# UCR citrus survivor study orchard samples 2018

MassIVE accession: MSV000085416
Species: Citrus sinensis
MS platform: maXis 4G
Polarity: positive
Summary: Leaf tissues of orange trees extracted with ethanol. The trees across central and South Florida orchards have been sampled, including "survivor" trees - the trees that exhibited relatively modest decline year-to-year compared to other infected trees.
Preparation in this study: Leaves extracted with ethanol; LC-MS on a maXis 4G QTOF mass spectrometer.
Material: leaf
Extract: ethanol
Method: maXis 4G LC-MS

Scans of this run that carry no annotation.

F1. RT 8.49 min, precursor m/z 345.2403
No.;m/z (Th);I
1;101.0752;4
2;119.0832;4
3;125.0568;8
4;135.1141;4
5;165.0876;4
6;185.0612;5
7;229.0900;4
8;243.1705;15
9;244.1758;7
10;345.2411;100

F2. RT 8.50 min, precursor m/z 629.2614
No.;m/z (Th);I
1;394.1845;14
2;422.1639;12
3;482.2168;13
4;497.2099;15
5;513.2488;15
6;525.2488;16
7;585.2712;21
8;586.2780;13
9;627.2688;14
10;629.2603;100

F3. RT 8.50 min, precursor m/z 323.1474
No.;m/z (Th);I
1;155.1026;17
2;213.0545;19
3;235.1194;14
4;239.0691;19
5;241.0497;19
6;271.0949;18
7;272.0761;14
8;281.0801;53
9;299.0913;14
10;323.1458;100

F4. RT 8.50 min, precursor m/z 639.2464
No.;m/z (Th);I
1;149.1307;24
2;465.1943;37
3;475.2043;26
4;479.1988;44
5;599.2519;24
6;608.2703;60
7;609.2689;40
8;623.2457;39
9;637.2815;27
10;639.2507;100

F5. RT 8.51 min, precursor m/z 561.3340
No.;m/z (Th);I
1;124.0844;3
2;243.1357;3
3;281.0855;3
4;320.2137;3
5;321.2292;4
6;344.1673;3
7;345.0945;3
8;431.2731;3
9;534.1360;3
10;561.3339;100

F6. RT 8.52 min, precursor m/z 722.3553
No.;m/z (Th);I
1;447.2180;16
2;478.1960;15
3;533.2227;14
4;607.2558;21
5;608.2605;36
6;610.2414;26
7;639.2802;100
8;640.2848;43
9;676.3146;55
10;719.4382;17

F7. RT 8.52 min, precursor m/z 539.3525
No.;m/z (Th);I
1;132.0492;10
2;149.0746;19
3;261.1281;13
4;281.0803;65
5;299.0844;16
6;401.1255;27
7;409.2849;100
8;410.2923;52
9;521.3408;40
10;522.3395;11

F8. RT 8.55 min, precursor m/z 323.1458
No.;m/z (Th);I
1;153.0694;5
2;217.0551;5
3;239.0690;10
4;241.0495;7
5;277.1880;6
6;279.0984;5
7;281.0739;15
8;297.1145;6
9;321.2404;10
10;323.1484;100

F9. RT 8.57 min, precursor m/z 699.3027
No.;m/z (Th);I
1;489.2239;23
2;494.2260;23
3;516.2127;25
4;517.2205;25
5;517.3886;35
6;591.2630;44
7;592.2640;28
8;607.2606;23
9;637.2954;32
10;699.2990;100

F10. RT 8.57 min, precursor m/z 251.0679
No.;m/z (Th);I
1;97.0994;12
2;120.0835;19
3;137.1138;18
4;151.0260;16
5;179.0799;15
6;183.0464;16
7;185.0601;14
8;195.0656;32
9;249.1270;15
10;251.0712;100

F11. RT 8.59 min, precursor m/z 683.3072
No.;m/z (Th);I
1;425.2184;26
2;460.2223;25
3;473.2309;23
4;518.1940;22
5;547.2310;49
6;591.2261;100
7;592.2264;51
8;637.2676;83
9;638.2693;70
10;683.3090;85

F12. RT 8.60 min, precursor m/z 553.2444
No.;m/z (Th);I
1;310.1060;8
2;367.1440;6
3;422.1717;7
4;423.1845;7
5;437.1974;14
6;451.2107;8
7;463.2446;7
8;525.2506;18
9;551.2749;6
10;553.2480;100
